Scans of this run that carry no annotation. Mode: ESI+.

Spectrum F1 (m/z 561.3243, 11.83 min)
1) mz[115.925] = 93
2) mz[132.996] = 139
3) mz[158.085] = 146
4) mz[158.971] = 167
5) mz[163.012] = 97
6) mz[176.086] = 97
7) mz[181.075] = 141
8) mz[185.045] = 121
9) mz[226.947] = 95
10) mz[227.204] = 125
11) mz[277.269] = 128
12) mz[318.144] = 111
13) mz[341.183] = 148
14) mz[362.968] = 141
15) mz[425.815] = 104
16) mz[516.330] = 118
17) mz[522.378] = 95
18) mz[525.122] = 116
19) mz[559.380] = 763
20) mz[559.518] = 466
21) mz[559.599] = 139
22) mz[561.325] = 1000

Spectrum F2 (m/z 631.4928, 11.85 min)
1) mz[226.948] = 152
2) mz[361.030] = 98
3) mz[412.756] = 139
4) mz[420.249] = 119
5) mz[447.412] = 125
6) mz[474.312] = 1000
7) mz[475.309] = 412
8) mz[485.206] = 107
9) mz[530.376] = 854
10) mz[530.505] = 107
11) mz[531.371] = 329
12) mz[532.386] = 99
13) mz[534.387] = 99
14) mz[568.515] = 121
15) mz[586.436] = 528
16) mz[586.521] = 114
17) mz[587.442] = 306
18) mz[607.875] = 109
19) mz[628.763] = 119
20) mz[629.093] = 105
21) mz[629.427] = 201
22) mz[629.572] = 179

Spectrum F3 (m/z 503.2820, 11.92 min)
1) mz[135.003] = 110
2) mz[162.052] = 106
3) mz[162.996] = 270
4) mz[176.062] = 106
5) mz[184.892] = 113
6) mz[185.889] = 96
7) mz[206.890] = 121
8) mz[226.943] = 115
9) mz[242.854] = 113
10) mz[252.872] = 102
11) mz[274.103] = 130
12) mz[315.126] = 102
13) mz[337.126] = 89
14) mz[354.241] = 108
15) mz[408.707] = 113
16) mz[457.277] = 263
17) mz[457.348] = 144
18) mz[458.276] = 132
19) mz[458.318] = 100
20) mz[491.241] = 115
21) mz[500.395] = 96
22) mz[503.281] = 1000

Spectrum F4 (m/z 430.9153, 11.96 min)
1) mz[90.977] = 1000
2) mz[141.132] = 86
3) mz[158.964] = 322
4) mz[158.999] = 176
5) mz[162.049] = 116
6) mz[176.040] = 113
7) mz[177.017] = 205
8) mz[184.887] = 104
9) mz[208.964] = 185
10) mz[210.095] = 155
11) mz[216.119] = 125
12) mz[226.950] = 173
13) mz[311.297] = 158
14) mz[328.227] = 179
15) mz[372.162] = 125
16) mz[389.168] = 143
17) mz[411.242] = 92
18) mz[427.336] = 116
19) mz[428.311] = 125
20) mz[429.290] = 301

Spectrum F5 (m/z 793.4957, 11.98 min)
1) mz[90.978] = 165
2) mz[189.075] = 174
3) mz[206.148] = 269
4) mz[216.919] = 161
5) mz[218.919] = 193
6) mz[226.951] = 462
7) mz[256.968] = 199
8) mz[296.990] = 165
9) mz[299.001] = 158
10) mz[327.011] = 206
11) mz[341.710] = 187
12) mz[363.022] = 168
13) mz[371.231] = 250
14) mz[443.325] = 171
15) mz[457.360] = 152
16) mz[459.957] = 171
17) mz[491.959] = 165
18) mz[586.433] = 161
19) mz[659.007] = 161
20) mz[659.390] = 165
21) mz[789.525] = 161
22) mz[793.498] = 1000

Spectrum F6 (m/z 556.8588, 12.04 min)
1) mz[113.892] = 378
2) mz[158.959] = 756
3) mz[161.085] = 320
4) mz[176.070] = 326
5) mz[203.130] = 337
6) mz[206.141] = 419
7) mz[216.923] = 541
8) mz[218.920] = 628
9) mz[226.949] = 1000
10) mz[229.008] = 343
11) mz[283.175] = 366
12) mz[284.820] = 337
13) mz[312.036] = 337
14) mz[327.195] = 326
15) mz[352.802] = 390
16) mz[354.993] = 355
17) mz[364.658] = 366
18) mz[374.995] = 326
19) mz[499.186] = 320
20) mz[517.363] = 366
21) mz[554.590] = 500
22) mz[554.877] = 616

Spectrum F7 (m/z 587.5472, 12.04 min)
1) mz[142.970] = 171
2) mz[158.964] = 319
3) mz[172.958] = 126
4) mz[176.069] = 164
5) mz[185.892] = 129
6) mz[190.043] = 126
7) mz[216.928] = 135
8) mz[226.951] = 211
9) mz[226.976] = 131
10) mz[242.846] = 129
11) mz[244.862] = 140
12) mz[267.193] = 160
13) mz[312.042] = 131
14) mz[382.873] = 129
15) mz[387.254] = 117
16) mz[413.099] = 122
17) mz[414.697] = 120
18) mz[459.317] = 115
19) mz[565.868] = 129
20) mz[584.865] = 115
21) mz[585.527] = 160
22) mz[587.544] = 1000

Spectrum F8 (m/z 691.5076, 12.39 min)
1) mz[158.964] = 89
2) mz[175.042] = 60
3) mz[176.009] = 64
4) mz[216.921] = 297
5) mz[218.923] = 89
6) mz[226.948] = 141
7) mz[281.981] = 68
8) mz[294.939] = 58
9) mz[309.284] = 126
10) mz[312.046] = 62
11) mz[320.939] = 72
12) mz[320.964] = 66
13) mz[352.897] = 104
14) mz[420.878] = 62
15) mz[465.241] = 60
16) mz[467.253] = 67
17) mz[577.358] = 96
18) mz[579.373] = 122
19) mz[689.141] = 60
20) mz[689.188] = 67
21) mz[689.488] = 432
22) mz[691.506] = 1000

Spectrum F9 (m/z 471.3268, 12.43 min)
1) mz[97.066] = 111
2) mz[135.005] = 80
3) mz[175.032] = 89
4) mz[176.070] = 151
5) mz[189.008] = 105
6) mz[208.936] = 98
7) mz[221.082] = 98
8) mz[226.952] = 107
9) mz[233.081] = 94
10) mz[302.142] = 98
11) mz[315.165] = 138
12) mz[343.219] = 94
13) mz[399.206] = 100
14) mz[401.183] = 94
15) mz[402.191] = 82
16) mz[406.356] = 105
17) mz[425.219] = 94
18) mz[427.341] = 85
19) mz[429.283] = 111
20) mz[469.378] = 205
21) mz[469.424] = 127
22) mz[471.327] = 1000

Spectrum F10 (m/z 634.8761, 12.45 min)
1) mz[90.976] = 246
2) mz[158.965] = 248
3) mz[162.049] = 169
4) mz[164.016] = 132
5) mz[171.102] = 173
6) mz[174.077] = 169
7) mz[176.068] = 265
8) mz[204.032] = 127
9) mz[216.917] = 232
10) mz[218.921] = 121
11) mz[226.952] = 1000
12) mz[240.962] = 112
13) mz[250.878] = 121
14) mz[280.966] = 123
15) mz[293.989] = 140
16) mz[296.992] = 204
17) mz[325.889] = 118
18) mz[331.935] = 127
19) mz[364.982] = 143
20) mz[370.881] = 160
21) mz[374.242] = 118
22) mz[615.443] = 114

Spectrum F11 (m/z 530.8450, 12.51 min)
1) mz[90.977] = 179
2) mz[107.968] = 135
3) mz[135.011] = 143
4) mz[158.965] = 1000
5) mz[175.039] = 138
6) mz[176.069] = 317
7) mz[183.096] = 190
8) mz[199.069] = 162
9) mz[208.892] = 154
10) mz[226.953] = 945
11) mz[278.988] = 157
12) mz[294.933] = 162
13) mz[297.227] = 151
14) mz[299.004] = 160
15) mz[326.878] = 132
16) mz[327.165] = 160
17) mz[329.002] = 157
18) mz[361.963] = 154
19) mz[392.367] = 171
20) mz[465.353] = 168
21) mz[527.445] = 132
22) mz[528.528] = 146

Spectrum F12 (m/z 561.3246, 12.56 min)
1) mz[120.008] = 155
2) mz[135.004] = 127
3) mz[152.905] = 114
4) mz[158.963] = 165
5) mz[176.063] = 110
6) mz[184.975] = 108
7) mz[189.184] = 106
8) mz[216.920] = 118
9) mz[218.928] = 122
10) mz[226.953] = 206
11) mz[258.873] = 131
12) mz[282.289] = 120
13) mz[298.018] = 216
14) mz[379.185] = 108
15) mz[429.302] = 120
16) mz[457.280] = 110
17) mz[515.320] = 135
18) mz[537.610] = 112
19) mz[558.509] = 165
20) mz[559.386] = 549
21) mz[559.518] = 814
22) mz[561.321] = 1000

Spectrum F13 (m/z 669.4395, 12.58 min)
1) mz[87.041] = 64
2) mz[89.056] = 56
3) mz[90.976] = 53
4) mz[146.927] = 51
5) mz[158.965] = 147
6) mz[163.002] = 48
7) mz[176.067] = 49
8) mz[197.954] = 75
9) mz[200.951] = 58
10) mz[203.131] = 63
11) mz[226.950] = 173
12) mz[311.292] = 120
13) mz[376.947] = 53
14) mz[378.825] = 71
15) mz[390.863] = 58
16) mz[396.167] = 49
17) mz[417.204] = 54
18) mz[574.958] = 58
19) mz[646.430] = 71
20) mz[666.624] = 55
21) mz[667.576] = 49
22) mz[669.442] = 1000

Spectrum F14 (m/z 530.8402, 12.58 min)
1) mz[90.978] = 200
2) mz[123.944] = 91
3) mz[138.130] = 94
4) mz[152.033] = 106
5) mz[158.965] = 1000
6) mz[162.051] = 123
7) mz[176.071] = 112
8) mz[200.955] = 91
9) mz[226.950] = 1000
10) mz[238.129] = 89
11) mz[254.950] = 89
12) mz[262.017] = 92
13) mz[265.944] = 96
14) mz[330.029] = 114
15) mz[337.018] = 94
16) mz[351.945] = 91
17) mz[362.075] = 106
18) mz[366.982] = 94
19) mz[386.966] = 145
20) mz[393.004] = 102
21) mz[460.343] = 96
22) mz[494.050] = 121

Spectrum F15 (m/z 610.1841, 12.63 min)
1) mz[158.964] = 217
2) mz[162.049] = 150
3) mz[177.043] = 170
4) mz[200.953] = 257
5) mz[221.082] = 241
6) mz[239.098] = 411
7) mz[266.998] = 208
8) mz[281.054] = 205
9) mz[282.047] = 208
10) mz[285.018] = 435
11) mz[299.059] = 243
12) mz[301.067] = 152
13) mz[344.993] = 150
14) mz[355.069] = 1000
15) mz[356.073] = 413
16) mz[357.067] = 292
17) mz[373.088] = 170
18) mz[400.981] = 324
19) mz[415.033] = 219
20) mz[443.986] = 150
21) mz[569.234] = 165
22) mz[607.369] = 190

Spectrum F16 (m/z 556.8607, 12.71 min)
1) mz[82.947] = 400
2) mz[90.979] = 372
3) mz[162.048] = 303
4) mz[216.921] = 1000
5) mz[218.051] = 386
6) mz[218.098] = 379
7) mz[222.910] = 345
8) mz[231.101] = 352
9) mz[255.246] = 393
10) mz[283.256] = 359
11) mz[284.821] = 379
12) mz[284.982] = 365
13) mz[298.306] = 379
14) mz[322.282] = 338
15) mz[348.994] = 310
16) mz[472.299] = 331
17) mz[512.984] = 379
18) mz[536.361] = 441
19) mz[554.357] = 545
20) mz[554.401] = 324
21) mz[554.560] = 359
22) mz[554.864] = 510

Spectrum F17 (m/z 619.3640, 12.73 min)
1) mz[82.945] = 166
2) mz[90.974] = 181
3) mz[107.974] = 150
4) mz[156.136] = 134
5) mz[159.101] = 120
6) mz[162.043] = 131
7) mz[166.090] = 154
8) mz[192.041] = 125
9) mz[207.145] = 136
10) mz[208.885] = 143
11) mz[216.923] = 358
12) mz[226.947] = 390
13) mz[298.962] = 141
14) mz[317.209] = 131
15) mz[359.066] = 131
16) mz[466.797] = 209
17) mz[504.889] = 127
18) mz[528.457] = 129
19) mz[550.438] = 161
20) mz[616.583] = 193
21) mz[617.475] = 195
22) mz[619.364] = 1000

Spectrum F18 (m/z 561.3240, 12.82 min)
1) mz[118.904] = 149
2) mz[120.008] = 144
3) mz[157.124] = 207
4) mz[163.007] = 162
5) mz[172.037] = 154
6) mz[176.060] = 128
7) mz[190.049] = 152
8) mz[200.955] = 178
9) mz[216.919] = 173
10) mz[226.952] = 259
11) mz[283.019] = 136
12) mz[293.900] = 123
13) mz[309.324] = 149
14) mz[393.264] = 128
15) mz[405.191] = 152
16) mz[497.023] = 126
17) mz[515.332] = 147
18) mz[558.442] = 186
19) mz[559.279] = 152
20) mz[559.381] = 529
21) mz[559.510] = 461
22) mz[561.326] = 1000

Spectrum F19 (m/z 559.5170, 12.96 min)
1) mz[90.978] = 134
2) mz[133.984] = 144
3) mz[136.978] = 167
4) mz[158.964] = 311
5) mz[162.051] = 142
6) mz[216.924] = 174
7) mz[218.922] = 221
8) mz[226.952] = 264
9) mz[288.993] = 142
10) mz[292.222] = 129
11) mz[352.904] = 425
12) mz[353.894] = 177
13) mz[356.021] = 167
14) mz[376.163] = 167
15) mz[425.133] = 142
16) mz[429.902] = 164
17) mz[432.991] = 164
18) mz[517.175] = 139
19) mz[526.010] = 147
20) mz[543.015] = 159
21) mz[557.440] = 226
22) mz[559.514] = 1000

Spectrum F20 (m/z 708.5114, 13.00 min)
1) mz[158.966] = 137
2) mz[175.136] = 89
3) mz[216.924] = 91
4) mz[301.891] = 80
5) mz[313.176] = 78
6) mz[436.960] = 91
7) mz[439.200] = 78
8) mz[440.201] = 85
9) mz[495.266] = 344
10) mz[496.271] = 205
11) mz[551.327] = 850
12) mz[552.332] = 389
13) mz[553.336] = 152
14) mz[607.392] = 1000
15) mz[608.393] = 363
16) mz[609.401] = 134
17) mz[663.459] = 446
18) mz[664.456] = 277
19) mz[665.466] = 158
20) mz[666.445] = 135
21) mz[705.447] = 109
22) mz[706.523] = 85

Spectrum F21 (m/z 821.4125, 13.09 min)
1) mz[107.965] = 38
2) mz[154.099] = 37
3) mz[156.139] = 58
4) mz[158.060] = 35
5) mz[158.096] = 62
6) mz[158.155] = 35
7) mz[161.106] = 39
8) mz[200.966] = 37
9) mz[226.950] = 89
10) mz[236.992] = 39
11) mz[288.939] = 43
12) mz[409.014] = 39
13) mz[410.861] = 39
14) mz[488.357] = 39
15) mz[637.670] = 39
16) mz[663.442] = 39
17) mz[685.434] = 1000
18) mz[685.521] = 94
19) mz[685.568] = 36
20) mz[686.438] = 625
21) mz[687.438] = 133
22) mz[688.448] = 51

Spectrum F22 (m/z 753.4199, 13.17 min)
1) mz[86.094] = 79
2) mz[88.113] = 181
3) mz[141.125] = 80
4) mz[158.961] = 108
5) mz[226.952] = 196
6) mz[228.954] = 88
7) mz[276.925] = 102
8) mz[322.938] = 88
9) mz[344.868] = 77
10) mz[344.949] = 113
11) mz[359.197] = 79
12) mz[360.955] = 102
13) mz[385.254] = 82
14) mz[412.095] = 86
15) mz[479.853] = 92
16) mz[514.786] = 80
17) mz[534.414] = 85
18) mz[607.399] = 93
19) mz[683.825] = 77
20) mz[685.432] = 1000
21) mz[686.437] = 359
22) mz[687.438] = 294

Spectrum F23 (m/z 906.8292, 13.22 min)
1) mz[104.105] = 89
2) mz[158.963] = 123
3) mz[176.071] = 98
4) mz[226.952] = 629
5) mz[241.149] = 90
6) mz[242.288] = 1000
7) mz[243.291] = 96
8) mz[244.231] = 89
9) mz[244.298] = 99
10) mz[247.169] = 202
11) mz[362.926] = 385
12) mz[430.917] = 532
13) mz[431.921] = 93
14) mz[498.901] = 379
15) mz[566.889] = 239
16) mz[607.394] = 137
17) mz[608.396] = 140
18) mz[663.449] = 287
19) mz[665.453] = 89
20) mz[686.446] = 90
21) mz[702.869] = 117
22) mz[904.742] = 95

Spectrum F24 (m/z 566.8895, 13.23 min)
1) mz[88.083] = 82
2) mz[90.977] = 347
3) mz[91.980] = 102
4) mz[104.030] = 81
5) mz[158.964] = 565
6) mz[176.068] = 87
7) mz[200.952] = 73
8) mz[226.952] = 1000
9) mz[247.246] = 81
10) mz[282.161] = 75
11) mz[294.863] = 87
12) mz[298.918] = 69
13) mz[309.164] = 79
14) mz[344.796] = 86
15) mz[346.792] = 79
16) mz[362.923] = 82
17) mz[362.950] = 72
18) mz[378.822] = 79
19) mz[563.373] = 76
20) mz[564.331] = 86
21) mz[564.402] = 107
22) mz[565.366] = 89

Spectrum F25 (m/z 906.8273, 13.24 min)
1) mz[124.087] = 274
2) mz[160.008] = 123
3) mz[200.950] = 142
4) mz[226.952] = 1000
5) mz[242.103] = 130
6) mz[242.286] = 835
7) mz[243.290] = 239
8) mz[244.248] = 140
9) mz[247.166] = 255
10) mz[306.054] = 140
11) mz[352.912] = 167
12) mz[362.930] = 358
13) mz[430.919] = 527
14) mz[437.871] = 148
15) mz[438.853] = 125
16) mz[498.904] = 261
17) mz[607.391] = 214
18) mz[623.902] = 171
19) mz[634.859] = 191
20) mz[663.455] = 257
21) mz[685.433] = 132
22) mz[822.744] = 125

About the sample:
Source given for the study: Homo sapiens
Acquired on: maXis
Preparation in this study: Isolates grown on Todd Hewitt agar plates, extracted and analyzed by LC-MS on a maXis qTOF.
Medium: Todd Hewitt agar
Material: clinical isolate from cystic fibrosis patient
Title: CF Strains Todd Hewitt Agar
Keywords: Cystic fibrosis, bacterial isolates
